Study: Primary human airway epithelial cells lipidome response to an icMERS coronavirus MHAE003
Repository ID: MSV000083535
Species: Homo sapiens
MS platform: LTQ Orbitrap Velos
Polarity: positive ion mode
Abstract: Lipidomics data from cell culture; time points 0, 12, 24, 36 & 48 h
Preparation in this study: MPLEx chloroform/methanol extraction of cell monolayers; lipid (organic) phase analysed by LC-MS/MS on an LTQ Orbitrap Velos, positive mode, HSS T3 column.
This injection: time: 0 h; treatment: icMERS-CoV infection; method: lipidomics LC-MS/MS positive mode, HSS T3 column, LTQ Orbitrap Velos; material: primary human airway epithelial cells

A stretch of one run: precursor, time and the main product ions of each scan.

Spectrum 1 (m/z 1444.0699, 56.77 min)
strong (>30%): 577.7797 718.8542 726.7826
medium (5-30%): 578.6930 579.8398 718.1765 719.8523 720.7449 724.7768 725.7996 967.1625
weak (<5%): 364.3560 365.4499 388.4191 585.6694 602.6897 603.8040 708.8306 742.7975 743.8167 941.4456 943.1449

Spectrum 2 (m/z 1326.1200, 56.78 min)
strong (>30%): 786.8350 787.8500
medium (5-30%): 540.8842 788.9363
weak (<5%): 562.7076 607.2836 762.8193 771.2043 1154.4480 1185.1123 1263.1781 1266.2754 1268.6504 1273.4338 1294.4264

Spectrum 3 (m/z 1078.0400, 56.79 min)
strong (>30%): 309.3727 575.0068 592.8547 603.7622 778.0283 916.9487 1036.4387 1060.1508 1061.1700
medium (5-30%): 310.3083 372.4367 519.5613 582.5366 591.9617 727.7295 735.8746 754.7986 892.0084 955.3899 960.0497 977.2904 1002.1575

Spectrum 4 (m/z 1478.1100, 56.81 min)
strong (>30%): 184.0732
medium (5-30%): 128.0587 169.9891 240.9093 287.0244 347.3118 523.2313 577.4917 616.7496 671.3912 723.8267 786.5760 933.3815 1131.1428 1262.6034 1298.5406 1300.7098 1388.5304 1398.0104 1408.0300
weak (<5%): 909.1995

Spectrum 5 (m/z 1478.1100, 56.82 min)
strong (>30%): 760.8291 1461.7633
medium (5-30%): 610.8585 611.8499 692.7200 716.7389 717.9715 718.9122 752.9515 774.7648 917.7930 1404.8893
weak (<5%): 337.3548 434.3335 668.7948 726.9395 727.8907 750.8175 751.8332 786.7878 819.0608 925.9402

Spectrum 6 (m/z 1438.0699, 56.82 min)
strong (>30%): 577.7290 578.7244 579.7166 718.7606 719.7660 720.7750

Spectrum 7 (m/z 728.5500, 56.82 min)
strong (>30%): 337.2733 338.2767 339.2802
medium (5-30%): 340.2925 390.2763 391.2793 392.2832
weak (<5%): 184.0739 292.3007 293.3024 294.3060 341.2964 710.5325

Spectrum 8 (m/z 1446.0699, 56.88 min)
strong (>30%): 577.7104 578.7384 579.7139 718.7234 719.8329 720.8307 726.7671 727.7035 728.7982
medium (5-30%): 337.3981 338.3702 390.3803 391.3403 392.4290 585.7485 586.7177 701.9303 710.8386 968.0974 969.0858
weak (<5%): 729.6294 967.0490

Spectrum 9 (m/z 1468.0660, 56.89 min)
strong (>30%): 390.3930 577.7853 578.7085 718.7692 719.8152 750.7203 751.7800
medium (5-30%): 361.3941 362.3595 391.3867 601.8015 602.8027 603.7980 627.8112 628.8341 701.8049 742.8588 743.8693 768.9604 769.8534 967.1880 968.1409

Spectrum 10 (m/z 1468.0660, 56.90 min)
strong (>30%): 390.4488 577.7072 718.8221 750.7916
medium (5-30%): 361.4478 601.7134 603.8118 627.7271 700.8145 724.7247 726.6977 742.8043 749.9645 768.7319 967.1589
weak (<5%): 484.5472 609.8276 732.8160 741.8297 748.8306 966.2286 991.1216

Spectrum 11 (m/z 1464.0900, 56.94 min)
strong (>30%): 577.6720 578.7122 579.6824 603.7325 604.7203 605.6949 718.7437 719.7657 744.7368 745.7553 746.7734
medium (5-30%): 720.7625
weak (<5%): 717.5499 760.7488

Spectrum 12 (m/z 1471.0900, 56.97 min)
strong (>30%): 603.7996 604.7570 726.8559 727.8725 744.8143 745.7997
medium (5-30%): 390.4251 578.7748 586.8228 751.7657 752.8253 993.1903 994.0972
weak (<5%): 579.7852 585.9163 605.6694 709.8084 719.9301 720.6920 725.5598 753.9097 970.2466

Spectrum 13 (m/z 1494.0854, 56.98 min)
strong (>30%): 390.3889 603.7473 627.8021 726.8187 734.8208 744.8860 750.7264 760.7904 768.7707
medium (5-30%): 361.4275 706.7631 707.8215 732.9495 734.0439 743.8992 748.9647 761.8117 786.8496 787.8374 943.9800 993.1444 1017.0304

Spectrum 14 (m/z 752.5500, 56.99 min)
strong (>30%): 392.4579 611.7780 734.8256
medium (5-30%): 361.4387 363.4461 733.8730
weak (<5%): 393.3817

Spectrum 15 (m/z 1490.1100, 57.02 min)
strong (>30%): 603.7407 604.7447 605.7499 744.8363 745.7949
medium (5-30%): 744.0026 746.7988
weak (<5%): 630.7495 769.8396 772.9551 786.9072

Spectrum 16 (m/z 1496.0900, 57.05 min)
strong (>30%): 603.7833 604.6991 605.7688 628.8719 734.8365 735.7849 744.7331 745.7904 746.8774 750.8562 751.7635 752.8311 760.8046 761.8621 762.8705
medium (5-30%): 390.4196 727.6760 768.7479 769.8253 770.9894 775.9244 778.8346

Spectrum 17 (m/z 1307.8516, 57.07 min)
strong (>30%): 786.9481 1017.1169
medium (5-30%): 584.6090 675.1321 768.8895 890.0743 1009.2689 1016.1472 1018.5535 1264.3922 1290.4421
weak (<5%): 409.2236 516.5284 715.3053 898.0422 951.3617 965.7324 1082.3187 1112.0996 1207.0917 1263.4812 1294.8311

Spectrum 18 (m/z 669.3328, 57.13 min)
strong (>30%): 652.5266
medium (5-30%): 296.1082 340.1805 650.7990 651.8544

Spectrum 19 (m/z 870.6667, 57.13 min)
strong (>30%): 685.8792 812.9550
medium (5-30%): 184.2186 615.7756 684.9238 810.9727 811.8984 852.8914
weak (<5%): 283.3314 539.5573 578.3789 588.9793 617.9348 629.7987 684.0354 686.8043 730.1139 736.6985 757.8633 813.7958 855.3992 864.0317

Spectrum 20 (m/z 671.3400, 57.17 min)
strong (>30%): 654.4321
medium (5-30%): 340.3202 342.2338 653.2415
weak (<5%): 341.1988 655.2991

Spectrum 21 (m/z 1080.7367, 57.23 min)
strong (>30%): 576.7363 1063.0229
medium (5-30%): 738.9502 900.9343 918.8845
weak (<5%): 546.8464 577.4082 594.6946 756.9069 1064.0315

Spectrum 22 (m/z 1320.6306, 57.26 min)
strong (>30%): 310.9846 994.4333 1029.1597 1051.8923 1149.5873 1302.8018
medium (5-30%): 337.4178 423.9084 495.7228 569.5382 662.5863 768.8414 806.6896 823.3724 874.0950 1029.8713 1048.8574 1157.4982 1242.3436 1286.2307 1304.6504 1316.4214

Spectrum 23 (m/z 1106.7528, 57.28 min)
strong (>30%): 514.8385 591.0087 618.6099 620.7502 670.1796 764.9313 768.7802 782.8427 783.9363 812.0013 927.1049 944.9865 1009.0854 1047.0215 1048.4827 1070.8281 1089.0386
medium (5-30%): 354.2599 517.6929 603.9087 852.1581 942.0524

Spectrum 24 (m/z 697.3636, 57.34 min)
strong (>30%): 566.7938 573.7397 580.9113 599.7425 640.6723 641.7526 654.7559 661.8875 678.8237 679.8707 680.7841
medium (5-30%): 468.5338 523.7855 551.9735 572.7676 577.3966 621.7283 636.8420 638.8997 639.8381 653.7747 662.8687

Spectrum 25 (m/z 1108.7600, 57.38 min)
strong (>30%): 442.9743 880.4478 1084.5299 1091.1932 1092.3108
medium (5-30%): 348.2615 432.2706 486.5164 504.5316 506.4482 547.3702 609.3055 622.0038 622.8434 773.8899 809.0413 895.3269 929.2606 958.9221 996.3088 1073.8073 1094.9967

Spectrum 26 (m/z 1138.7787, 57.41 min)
strong (>30%): 652.9907 977.0745 1121.1938
medium (5-30%): 261.1749 283.3307 364.3452 537.0638 562.6294 567.4902 700.9021 702.7205 779.0605 815.1588 951.2378 985.9033 1028.4113 1069.8307 1076.5825 1077.5568 1087.8311 1103.3397 1107.0002

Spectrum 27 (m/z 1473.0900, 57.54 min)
strong (>30%): 603.7463 604.7539 605.7530 727.8223 728.7705 745.8293 746.7944
medium (5-30%): 586.8422 606.7659 726.8647 729.8687 744.7446 747.8553 969.2286 970.1880
weak (<5%): 390.4531 487.4349 588.7777 607.7234 710.7997 968.1215 994.3136

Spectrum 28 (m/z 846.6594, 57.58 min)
strong (>30%): 184.1282 661.7908 828.8264
medium (5-30%): 659.8849 660.8383 787.8545
weak (<5%): 564.3444 591.7762 663.0221 663.8040 786.9604 788.8466

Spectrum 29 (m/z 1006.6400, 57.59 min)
strong (>30%): 309.2784 310.2817
medium (5-30%): 311.2847

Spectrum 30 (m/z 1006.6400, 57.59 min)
strong (>30%): 310.3853
weak (<5%): 989.0902 990.1271
